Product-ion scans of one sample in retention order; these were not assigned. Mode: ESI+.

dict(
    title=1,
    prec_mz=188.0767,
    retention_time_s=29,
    mzs=[118.023,120.975,130.026,131.033,132.042,134.022,144.044,145.050,146.059,158.062,160.078,161.082,173.051,188.077],
    intensities=[2,2,3,4,12,6,27,9,3,6,43,3,4,100]
)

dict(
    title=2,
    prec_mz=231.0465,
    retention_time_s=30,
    mzs=[108.001,109.008,118.977,120.038,124.035,136.001,147.013,160.042,162.042,163.007,171.018,184.067,188.040,189.033],
    intensities=[100,25,40,27,38,24,45,61,39,23,41,38,99,42]
)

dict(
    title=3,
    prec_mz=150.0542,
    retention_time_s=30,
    mzs=[79.999,107.016,108.000,109.008,117.015,120.003,122.019,123.025,126.015,131.022,133.013,134.021,148.039,150.055],
    intensities=[8,3,26,25,5,12,16,3,9,3,5,7,3,100]
)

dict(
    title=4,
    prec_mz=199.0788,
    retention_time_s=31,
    mzs=[107.017,108.025,109.032,121.035,122.041,125.031,133.037,134.044,135.053,137.033,145.039,151.052,163.053,181.067],
    intensities=[23,36,53,83,10,21,73,12,100,22,22,13,59,14]
)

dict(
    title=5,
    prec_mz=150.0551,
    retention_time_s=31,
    mzs=[79.999,80.984,107.018,107.026,108.000,109.008,117.015,120.003,122.019,126.014,134.021,135.029,148.039,150.055],
    intensities=[8,4,3,3,25,27,4,14,12,10,6,3,2,100]
)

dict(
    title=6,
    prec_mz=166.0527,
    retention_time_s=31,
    mzs=[91.006,103.009,107.028,108.001,109.009,120.039,121.045,122.019,123.027,125.031,133.014,136.037,150.055,166.052],
    intensities=[8,66,14,20,12,100,9,16,15,10,8,14,8,14]
)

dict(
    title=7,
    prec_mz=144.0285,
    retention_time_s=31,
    mzs=[81.964,83.995,84.996,91.987,96.034,99.979,100.994,117.014,118.977,131.021,132.028,136.991,142.027,142.049],
    intensities=[6,100,5,7,5,5,18,8,7,8,10,7,5,4]
)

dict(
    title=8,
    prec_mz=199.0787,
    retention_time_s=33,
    mzs=[98.930,107.019,108.024,109.032,121.035,122.041,125.031,133.037,134.044,135.053,137.033,145.040,151.053,163.053],
    intensities=[17,21,39,74,76,14,21,77,15,100,24,22,18,61]
)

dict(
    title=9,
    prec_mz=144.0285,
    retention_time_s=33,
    mzs=[79.999,83.995,86.010,96.036,98.015,99.022,117.015,118.023,118.977,124.035,131.019,132.029,142.024,142.049],
    intensities=[16,100,31,28,15,16,18,17,17,63,27,64,16,67]
)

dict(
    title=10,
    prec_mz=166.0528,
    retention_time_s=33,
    mzs=[103.010,107.016,108.000,108.024,109.008,119.019,120.039,121.039,122.019,123.027,136.037,148.039,164.037,166.053],
    intensities=[53,58,11,23,16,57,100,15,20,20,11,15,10,25]
)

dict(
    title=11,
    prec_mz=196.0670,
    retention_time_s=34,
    mzs=[107.029,109.008,120.039,122.019,133.013,134.021,136.037,138.028,148.040,150.055,178.055,194.053,194.089,196.067],
    intensities=[33,24,30,26,47,28,65,95,62,100,30,27,34,31]
)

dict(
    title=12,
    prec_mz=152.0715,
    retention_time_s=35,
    mzs=[79.999,80.984,93.010,106.021,108.000,109.009,110.015,120.003,122.019,126.015,134.021,134.057,150.055,152.071],
    intensities=[11,85,27,8,26,36,11,16,25,11,20,8,100,7]
)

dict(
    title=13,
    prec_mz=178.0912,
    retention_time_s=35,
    mzs=[92.002,106.021,107.029,108.037,120.040,121.046,122.019,132.042,133.014,133.048,134.021,134.056,136.037,178.092],
    intensities=[7,6,58,25,44,7,7,54,16,13,7,7,7,100]
)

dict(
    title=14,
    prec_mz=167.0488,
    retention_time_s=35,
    mzs=[94.018,103.009,107.016,108.001,108.025,109.008,109.031,119.019,120.039,121.038,122.019,123.027,124.035,148.040],
    intensities=[13,74,55,11,18,20,12,54,100,25,20,28,11,10]
)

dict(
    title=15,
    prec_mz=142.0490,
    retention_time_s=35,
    mzs=[79.998,80.984,83.997,86.011,94.016,95.998,96.032,109.009,110.017,111.994,124.036,125.008,140.033,142.049],
    intensities=[11,19,10,17,10,27,11,13,14,10,29,38,100,36]
)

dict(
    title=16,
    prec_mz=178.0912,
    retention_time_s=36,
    mzs=[92.003,106.021,107.029,108.037,120.040,121.047,122.019,125.007,132.042,133.049,134.057,136.038,165.045,178.091],
    intensities=[6,5,63,29,38,11,4,4,42,14,4,4,4,100]
)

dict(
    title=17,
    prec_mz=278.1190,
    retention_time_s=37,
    mzs=[119.007,123.003,131.009,136.037,137.022,149.023,165.021,183.050,201.063,216.039,232.109,260.107,276.104,278.119],
    intensities=[11,17,9,16,37,9,18,10,34,20,16,41,24,100]
)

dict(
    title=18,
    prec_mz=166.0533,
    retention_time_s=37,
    mzs=[79.999,103.009,107.019,109.009,120.039,121.039,122.019,123.026,133.014,136.037,138.017,148.040,164.074,166.054],
    intensities=[16,56,22,88,100,16,74,36,17,20,20,17,29,68]
)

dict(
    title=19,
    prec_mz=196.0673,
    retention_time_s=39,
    mzs=[95.998,110.027,114.013,122.019,123.026,134.021,135.053,136.037,138.028,148.039,150.055,178.055,194.086,196.067],
    intensities=[24,21,27,16,22,26,16,54,100,15,54,26,23,70]
)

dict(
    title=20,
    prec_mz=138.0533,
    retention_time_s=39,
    mzs=[92.002,93.009,94.018,95.026,106.021,107.029,108.033,110.017,120.039,121.046,123.027,136.038,136.074,138.053],
    intensities=[27,7,29,10,13,100,17,6,15,8,43,14,25,53]
)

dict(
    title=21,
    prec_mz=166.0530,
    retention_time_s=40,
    mzs=[79.999,108.001,109.009,110.014,120.039,122.019,123.027,133.014,136.038,138.018,148.040,164.019,164.073,166.053],
    intensities=[10,5,100,8,6,17,11,4,9,4,4,3,24,29]
)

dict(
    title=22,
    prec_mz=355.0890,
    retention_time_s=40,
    mzs=[88.991,116.991,135.005,136.009,144.992,145.995,163.005,164.008],
    intensities=[1,5,17,2,13,1,100,10]
)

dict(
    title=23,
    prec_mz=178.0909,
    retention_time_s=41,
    mzs=[80.983,107.029,108.002,108.037,120.039,121.046,122.019,123.026,132.042,133.048,134.021,136.037,138.028,178.091],
    intensities=[12,73,11,36,52,16,18,14,44,13,10,18,13,100]
)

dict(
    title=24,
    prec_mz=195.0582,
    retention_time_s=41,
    mzs=[107.029,109.009,110.027,123.002,123.027,134.022,134.057,136.037,138.028,148.039,150.056,178.054,193.068,195.059],
    intensities=[18,9,23,13,9,13,13,21,100,10,19,10,16,35]
)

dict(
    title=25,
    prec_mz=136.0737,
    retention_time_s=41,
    mzs=[79.999,92.002,93.008,94.018,95.026,106.022,107.029,108.000,108.034,120.039,121.046,123.027,134.020,136.074],
    intensities=[4,29,7,26,6,9,100,4,8,12,6,24,5,24]
)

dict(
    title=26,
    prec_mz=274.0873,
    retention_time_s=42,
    mzs=[198.026,213.052,215.067,216.039,226.025,241.050,242.057,244.037,245.042,258.054,259.062,260.066,272.108,274.087],
    intensities=[3,3,3,11,5,3,3,17,4,7,89,13,3,100]
)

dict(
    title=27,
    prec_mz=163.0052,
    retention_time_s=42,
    mzs=[88.991,94.018,106.021,109.008,120.039,122.019,123.027,134.021,135.006,136.038,147.985,148.039,148.993,161.039],
    intensities=[94,32,31,64,36,72,52,45,28,100,52,54,41,36]
)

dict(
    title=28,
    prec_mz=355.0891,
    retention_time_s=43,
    mzs=[88.990,116.992,135.006,136.009,144.992,145.996,163.005,164.009,165.013,176.039],
    intensities=[2,5,17,1,13,1,100,10,1,1]
)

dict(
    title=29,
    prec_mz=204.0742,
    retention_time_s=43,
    mzs=[107.029,132.042,134.021,144.044,146.060,148.040,158.026,158.062,160.041,174.058,176.075,202.058,202.094,204.074],
    intensities=[49,35,64,30,24,37,17,27,15,20,28,62,18,100]
)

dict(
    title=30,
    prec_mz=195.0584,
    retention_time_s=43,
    mzs=[107.029,108.001,110.027,120.039,122.020,123.002,134.021,136.037,138.028,139.029,148.039,150.055,193.068,195.059],
    intensities=[12,9,27,7,7,13,10,10,100,7,11,20,12,31]
)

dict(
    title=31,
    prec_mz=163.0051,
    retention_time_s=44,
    mzs=[88.990,109.009,116.991,120.040,122.019,123.027,134.021,135.006,136.037,147.985,148.039,148.993,149.047,161.038],
    intensities=[100,48,32,32,65,54,69,33,88,47,77,32,55,66]
)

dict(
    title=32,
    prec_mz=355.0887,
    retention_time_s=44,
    mzs=[80.983,88.991,107.005,116.991,135.006,136.010,144.992,145.996,163.005,164.009,170.120,176.039,178.053],
    intensities=[2,1,1,4,16,2,12,1,100,11,1,2,1]
)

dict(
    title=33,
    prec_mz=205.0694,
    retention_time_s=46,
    mzs=[115.012,117.016,118.023,130.026,132.042,142.028,143.036,144.043,146.024,148.039,159.058,160.042,170.027,188.040],
    intensities=[23,14,100,24,38,27,50,48,99,11,19,13,19,15]
)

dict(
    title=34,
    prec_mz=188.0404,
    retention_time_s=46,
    mzs=[91.006,115.012,116.016,117.016,118.023,119.025,142.027,143.036,144.043,145.043,146.024,147.030,170.028,188.042],
    intensities=[18,44,7,18,100,7,30,72,42,6,38,10,15,14]
)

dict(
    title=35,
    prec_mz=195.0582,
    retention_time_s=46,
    mzs=[108.000,110.027,123.003,134.021,135.053,136.037,137.043,138.028,148.039,150.055,151.057,175.056,193.070,195.059],
    intensities=[13,24,12,7,10,15,8,100,6,13,6,8,8,26]
)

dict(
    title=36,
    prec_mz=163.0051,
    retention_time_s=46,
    mzs=[80.983,88.991,109.009,120.039,122.019,123.027,133.014,133.037,134.021,136.037,147.985,148.038,149.046,161.037],
    intensities=[23,49,20,18,34,30,20,26,41,37,24,45,40,100]
)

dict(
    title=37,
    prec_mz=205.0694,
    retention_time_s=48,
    mzs=[115.012,117.017,118.023,126.999,130.026,132.041,142.028,143.035,144.044,146.024,159.058,160.041,170.027,188.041],
    intensities=[22,16,100,12,21,40,23,50,49,95,19,12,18,18]
)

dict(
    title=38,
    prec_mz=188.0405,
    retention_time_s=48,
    mzs=[91.007,115.012,116.012,117.018,118.024,132.041,133.013,142.028,143.036,144.043,146.024,147.030,172.043,188.042],
    intensities=[16,36,9,16,100,12,11,32,63,42,31,9,10,14]
)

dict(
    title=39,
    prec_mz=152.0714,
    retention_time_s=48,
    mzs=[80.983,95.998,97.001,108.000,109.009,110.016,122.019,124.035,126.015,134.021,135.029,139.026,150.056,152.072],
    intensities=[10,100,5,7,17,17,8,16,6,15,6,8,33,14]
)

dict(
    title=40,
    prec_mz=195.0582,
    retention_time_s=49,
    mzs=[108.001,110.027,123.002,123.026,134.021,135.053,136.037,138.028,139.030,148.039,150.055,178.055,193.069,195.059],
    intensities=[8,24,13,6,5,8,11,100,7,8,12,7,6,27]
)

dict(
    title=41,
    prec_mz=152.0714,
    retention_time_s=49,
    mzs=[80.984,93.010,93.982,95.998,109.008,110.016,122.019,124.035,134.021,135.028,136.001,139.025,150.055,152.072],
    intensities=[10,7,6,100,18,19,9,16,17,7,16,7,29,9]
)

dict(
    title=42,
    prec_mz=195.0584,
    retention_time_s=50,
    mzs=[108.001,110.028,123.002,123.027,124.000,134.021,135.054,136.037,138.028,139.032,148.039,150.055,151.027,195.059],
    intensities=[10,25,14,7,6,8,6,10,100,6,8,8,13,31]
)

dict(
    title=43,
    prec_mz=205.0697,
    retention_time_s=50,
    mzs=[80.995,108.012,118.023,132.041,143.036,144.044,146.023,146.058,147.030,148.040,159.059,160.041,162.058,205.073],
    intensities=[27,79,95,47,46,65,100,32,32,33,27,35,39,33]
)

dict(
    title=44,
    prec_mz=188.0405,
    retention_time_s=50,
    mzs=[105.985,115.012,118.023,133.014,140.106,142.028,143.036,144.044,145.043,146.023,160.043,160.079,172.042,188.043],
    intensities=[33,41,84,45,32,30,76,100,30,48,29,30,47,39]
)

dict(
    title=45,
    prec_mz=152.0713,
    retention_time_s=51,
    mzs=[80.984,94.017,95.998,109.008,110.016,122.019,124.035,126.015,134.022,135.029,136.001,139.025,150.055,152.071],
    intensities=[17,9,100,14,16,11,15,9,12,8,9,12,41,15]
)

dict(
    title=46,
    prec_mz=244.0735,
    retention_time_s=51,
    mzs=[84.032,108.001,109.006,113.065,122.019,123.003,124.007,126.014,134.021,141.065,152.108,197.137,225.135,244.074],
    intensities=[4,91,7,4,20,100,7,7,8,6,4,4,5,99]
)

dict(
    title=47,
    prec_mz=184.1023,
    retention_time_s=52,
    mzs=[80.983,84.032,94.965,95.003,104.062,122.019,124.034,136.038,139.038,140.106,182.051,182.086,182.123,184.102],
    intensities=[100,13,13,12,92,12,7,10,9,52,17,9,13,79]
)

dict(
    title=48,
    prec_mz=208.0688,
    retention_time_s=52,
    mzs=[98.051,108.011,122.019,134.022,146.023,146.060,147.032,148.039,160.041,162.022,162.057,190.056,206.090,208.069],
    intensities=[46,62,59,56,61,74,48,58,43,34,100,36,77,90]
)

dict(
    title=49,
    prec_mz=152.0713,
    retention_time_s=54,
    mzs=[80.983,93.011,94.018,95.998,108.001,109.009,110.016,122.020,124.033,134.021,136.061,137.046,150.056,152.072],
    intensities=[16,16,14,100,16,14,22,19,15,22,18,18,68,30]
)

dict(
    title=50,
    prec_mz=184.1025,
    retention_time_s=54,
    mzs=[80.984,84.031,94.967,95.004,104.062,122.019,136.037,138.018,138.052,139.031,140.106,182.049,182.123,184.103],
    intensities=[100,10,22,12,78,27,18,13,10,15,28,17,22,70]
)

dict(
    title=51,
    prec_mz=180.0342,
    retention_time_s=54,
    mzs=[88.990,107.029,108.036,109.008,120.039,122.019,134.022,135.005,136.037,147.031,162.058,163.005,178.055,178.090],
    intensities=[47,68,46,56,70,91,78,81,62,56,58,60,100,75]
)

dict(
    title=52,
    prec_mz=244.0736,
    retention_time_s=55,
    mzs=[79.999,94.018,104.990,106.021,108.001,109.006,122.019,123.003,124.007,126.015,134.021,137.022,215.031,244.074],
    intensities=[2,2,2,1,92,7,22,100,7,7,7,2,2,92]
)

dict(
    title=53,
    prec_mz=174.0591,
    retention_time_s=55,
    mzs=[80.983,94.018,107.029,120.039,125.007,130.026,131.033,132.041,134.022,144.044,145.049,146.060,148.040,174.059],
    intensities=[7,4,18,13,11,8,12,9,11,42,5,10,5,100]
)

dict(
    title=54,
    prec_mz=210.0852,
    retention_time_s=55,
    mzs=[95.998,122.019,123.051,128.030,134.021,136.037,148.039,149.073,162.058,164.073,192.072,208.071,208.106,210.086],
    intensities=[22,29,20,40,25,25,33,30,28,52,30,25,38,100]
)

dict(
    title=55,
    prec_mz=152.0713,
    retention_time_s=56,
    mzs=[80.985,93.010,94.018,95.998,106.021,107.028,108.037,109.009,110.016,122.020,134.022,136.037,150.056,152.072],
    intensities=[34,20,16,100,20,18,17,33,38,22,53,17,76,31]
)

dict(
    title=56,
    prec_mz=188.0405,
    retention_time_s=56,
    mzs=[95.998,115.011,128.010,132.039,133.013,142.027,143.034,144.043,146.023,160.042,160.078,162.057,170.028,188.041],
    intensities=[9,20,20,7,8,12,7,12,14,31,7,7,15,100]
)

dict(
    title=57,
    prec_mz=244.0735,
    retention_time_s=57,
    mzs=[79.999,94.018,104.989,108.001,109.005,122.019,123.003,124.007,126.015,134.021,137.022,226.060,242.095,244.074],
    intensities=[2,2,3,91,7,20,100,7,7,7,2,2,2,88]
)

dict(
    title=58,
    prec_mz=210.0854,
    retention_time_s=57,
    mzs=[95.999,122.019,124.035,128.031,136.038,148.039,149.045,150.055,162.058,164.073,166.054,192.073,208.106,210.086],
    intensities=[24,25,23,47,37,57,24,34,24,90,24,27,36,100]
)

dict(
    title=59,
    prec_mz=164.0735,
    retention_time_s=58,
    mzs=[79.999,94.018,108.000,109.008,118.023,120.003,122.019,123.027,134.022,136.037,148.038,149.047,162.056,164.074],
    intensities=[8,10,15,48,9,18,41,12,11,10,19,12,11,100]
)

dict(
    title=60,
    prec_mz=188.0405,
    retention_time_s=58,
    mzs=[115.012,117.015,118.022,128.009,133.014,142.028,143.036,144.043,145.041,146.024,148.003,160.042,170.027,188.041],
    intensities=[28,14,11,11,13,19,11,18,11,16,16,36,16,100]
)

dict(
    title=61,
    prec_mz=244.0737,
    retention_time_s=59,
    mzs=[104.990,106.021,108.001,109.006,120.039,122.019,123.003,124.007,126.015,134.021,136.024,137.024,242.094,244.074],
    intensities=[3,3,99,8,3,21,100,8,6,9,8,3,3,97]
)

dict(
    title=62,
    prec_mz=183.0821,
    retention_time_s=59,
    mzs=[107.017,108.024,109.033,121.035,122.043,124.010,131.022,132.029,133.037,135.053,145.039,147.055,165.068,181.041],
    intensities=[16,63,93,63,18,66,19,100,18,15,32,76,29,17]
)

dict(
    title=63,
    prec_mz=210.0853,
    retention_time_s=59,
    mzs=[95.998,122.019,136.037,148.039,149.046,149.071,150.054,162.057,164.073,166.053,192.073,208.071,208.106,210.086],
    intensities=[41,25,36,39,25,27,29,28,100,27,28,24,38,61]
)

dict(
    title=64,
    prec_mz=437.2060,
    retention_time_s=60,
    mzs=[110.028,141.065,155.057,156.042,157.044,169.065,181.041,211.081,212.083,227.088,391.196,434.174,435.177,437.205],
    intensities=[68,24,7,100,9,8,7,53,8,13,6,12,9,23]
)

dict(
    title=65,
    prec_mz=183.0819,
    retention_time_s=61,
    mzs=[107.017,108.024,109.032,121.035,122.042,124.010,131.021,132.029,133.035,135.054,145.039,146.046,147.055,165.069],
    intensities=[17,62,86,58,20,59,19,100,15,15,36,16,79,30]
)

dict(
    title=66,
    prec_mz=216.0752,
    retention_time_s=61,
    mzs=[91.007,93.023,95.998,103.009,108.001,120.040,121.024,121.046,122.026,144.044,164.036,172.079,174.062,216.075],
    intensities=[15,17,13,36,6,13,100,7,7,7,6,6,6,29]
)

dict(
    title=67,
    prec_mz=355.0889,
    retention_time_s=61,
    mzs=[88.991,116.992,135.006,136.009,144.992,145.995,163.005,164.009],
    intensities=[1,4,15,1,13,1,100,10]
)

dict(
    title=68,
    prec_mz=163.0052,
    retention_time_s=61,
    mzs=[88.990,108.001,109.009,116.992,118.022,120.004,122.019,134.022,135.006,136.038,145.040,148.034,149.047,161.037],
    intensities=[100,23,59,25,27,30,38,23,30,23,50,47,26,30]
)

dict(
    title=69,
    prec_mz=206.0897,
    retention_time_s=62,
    mzs=[107.029,120.040,132.041,134.021,144.044,146.023,148.039,149.046,150.055,160.041,162.057,188.040,204.074,206.090],
    intensities=[27,9,11,67,6,10,100,21,11,11,12,6,13,80]
)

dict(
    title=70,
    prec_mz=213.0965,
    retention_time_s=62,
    mzs=[103.009,108.024,121.025,122.043,123.051,133.037,134.045,135.053,147.055,149.071,151.051,165.070,177.071,195.084],
    intensities=[15,15,39,36,79,14,29,90,49,100,17,14,60,14]
)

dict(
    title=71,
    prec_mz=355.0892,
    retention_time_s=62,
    mzs=[88.990,107.005,116.992,135.005,136.008,144.992,145.996,163.005,164.009,165.015,181.018],
    intensities=[1,1,4,14,1,13,1,100,10,1,1]
)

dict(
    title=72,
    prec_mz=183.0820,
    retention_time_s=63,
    mzs=[108.024,109.032,121.035,122.044,124.010,131.022,132.029,133.037,135.053,145.039,147.055,165.069,181.041,181.072],
    intensities=[51,73,70,29,100,21,79,45,23,29,61,22,33,24]
)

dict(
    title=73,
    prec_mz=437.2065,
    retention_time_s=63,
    mzs=[110.028,141.065,155.058,156.042,163.005,211.081,212.083,260.071,261.074,278.118,391.198,434.173,435.175,437.205],
    intensities=[100,17,18,63,10,65,8,22,10,8,8,11,10,15]
)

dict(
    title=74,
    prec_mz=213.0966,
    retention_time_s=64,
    mzs=[107.016,108.025,120.027,121.026,122.043,123.051,134.045,135.053,147.055,148.061,149.071,151.051,177.071,195.084],
    intensities=[14,13,12,22,35,74,31,94,57,15,100,21,61,15]
)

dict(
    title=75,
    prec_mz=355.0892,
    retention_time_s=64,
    mzs=[88.991,116.992,135.006,136.009,144.992,145.995,163.005,164.009,165.017],
    intensities=[1,4,15,1,13,1,100,10,1]
)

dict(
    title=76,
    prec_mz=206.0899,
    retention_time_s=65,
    mzs=[107.029,109.009,120.039,132.042,134.021,146.024,148.040,149.046,150.055,160.042,162.058,204.038,204.074,206.090],
    intensities=[23,5,10,8,60,10,100,22,10,10,13,6,14,75]
)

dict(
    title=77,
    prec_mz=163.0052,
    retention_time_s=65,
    mzs=[88.991,109.009,116.993,119.019,120.004,122.020,133.036,134.023,135.006,143.024,145.040,147.030,148.034,161.040],
    intensities=[100,23,25,32,25,32,24,23,40,58,23,25,24,32]
)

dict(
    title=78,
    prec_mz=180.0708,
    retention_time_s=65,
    mzs=[108.001,109.009,110.016,121.035,122.019,122.042,133.037,134.022,135.053,136.000,137.033,178.055,178.091,180.071],
    intensities=[19,36,29,82,13,21,100,44,16,17,15,21,12,77]
)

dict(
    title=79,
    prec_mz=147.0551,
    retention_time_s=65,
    mzs=[93.009,104.006,105.011,106.021,107.028,117.015,118.021,120.038,131.021,132.029,133.014,133.034,145.040,147.056],
    intensities=[4,7,6,8,5,5,6,7,36,83,7,9,14,100]
)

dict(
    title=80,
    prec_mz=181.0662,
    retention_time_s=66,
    mzs=[107.016,108.024,109.008,109.032,110.016,121.035,122.042,133.037,134.022,134.040,135.053,137.033,145.039,150.043],
    intensities=[5,6,6,6,6,74,23,100,11,9,18,5,5,6]
)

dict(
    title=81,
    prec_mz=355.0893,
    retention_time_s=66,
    mzs=[88.990,111.000,116.992,123.004,135.006,136.008,144.992,145.995,163.005,164.008,165.020],
    intensities=[1,1,5,3,14,1,13,1,100,9,3]
)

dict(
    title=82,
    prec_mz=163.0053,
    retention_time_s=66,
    mzs=[88.991,109.007,116.991,119.020,122.018,133.037,134.020,135.007,143.022,145.039,146.024,147.030,148.037,161.038],
    intensities=[100,22,25,41,32,65,50,21,83,24,22,26,30,33]
)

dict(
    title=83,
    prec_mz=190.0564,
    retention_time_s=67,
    mzs=[108.000,120.040,133.014,134.020,136.001,144.043,146.024,147.031,148.039,160.042,162.057,175.031,188.041,190.057],
    intensities=[5,5,9,10,5,6,21,22,9,8,30,5,7,100]
)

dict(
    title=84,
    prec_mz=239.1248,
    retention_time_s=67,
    mzs=[96.034,98.050,122.018,136.038,138.089,146.023,148.040,150.057,152.035,163.005,166.090,178.049,192.073,237.105],
    intensities=[100,92,41,39,81,38,39,38,37,37,69,54,82,54]
)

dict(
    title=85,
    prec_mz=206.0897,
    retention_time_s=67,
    mzs=[107.029,109.009,120.039,122.020,132.042,134.022,146.023,148.040,149.046,160.041,162.057,204.039,204.074,206.090],
    intensities=[30,18,13,15,17,73,15,100,24,17,26,18,26,82]
)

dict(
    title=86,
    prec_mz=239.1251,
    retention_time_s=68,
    mzs=[96.034,98.050,122.019,122.056,134.022,136.037,138.090,148.039,150.056,152.034,166.090,178.043,192.072,193.069],
    intensities=[65,61,47,27,34,33,42,36,31,35,43,100,46,30]
)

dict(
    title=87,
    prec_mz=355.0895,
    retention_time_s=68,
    mzs=[88.991,111.001,116.991,123.003,135.005,136.009,144.992,145.995,163.005,164.009,165.021,174.059,181.067,353.161],
    intensities=[2,1,4,7,17,1,13,2,100,10,7,1,4,1]
)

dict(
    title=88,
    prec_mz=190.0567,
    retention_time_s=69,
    mzs=[108.000,133.013,134.020,144.044,146.024,146.051,147.031,148.039,160.042,162.058,175.031,188.041,188.077,190.057],
    intensities=[7,11,8,7,25,4,14,11,8,30,6,5,4,100]
)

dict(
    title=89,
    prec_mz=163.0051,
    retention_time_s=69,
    mzs=[88.991,118.022,119.019,122.019,133.013,133.036,134.022,135.053,136.037,143.023,145.041,146.024,147.030,148.032],
    intensities=[74,42,34,44,35,100,43,31,35,49,36,34,32,35]
)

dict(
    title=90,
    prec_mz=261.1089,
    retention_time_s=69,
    mzs=[91.007,95.999,98.930,120.040,134.021,148.039,188.041,188.077,190.055,200.077,202.059,216.075,259.091,261.108],
    intensities=[16,18,22,29,20,20,22,18,17,18,37,24,26,100]
)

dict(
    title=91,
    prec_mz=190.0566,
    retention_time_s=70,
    mzs=[80.983,108.001,110.017,132.041,133.014,134.021,144.044,145.040,146.023,147.031,148.039,160.042,162.058,190.057],
    intensities=[7,7,6,6,10,6,7,5,22,17,7,11,24,100]
)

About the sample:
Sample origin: Paenibacillus peoriae
MS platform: impact HD
Preparation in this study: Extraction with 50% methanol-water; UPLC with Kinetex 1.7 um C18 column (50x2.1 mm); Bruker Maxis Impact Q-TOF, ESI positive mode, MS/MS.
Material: ground coffee culture extract
Extract: 50% methanol in water
Time: day 0
Data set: Paenibacillus and Pseudomonas | coffee culture | MS POS
Keywords: Coffee, Microbial culture
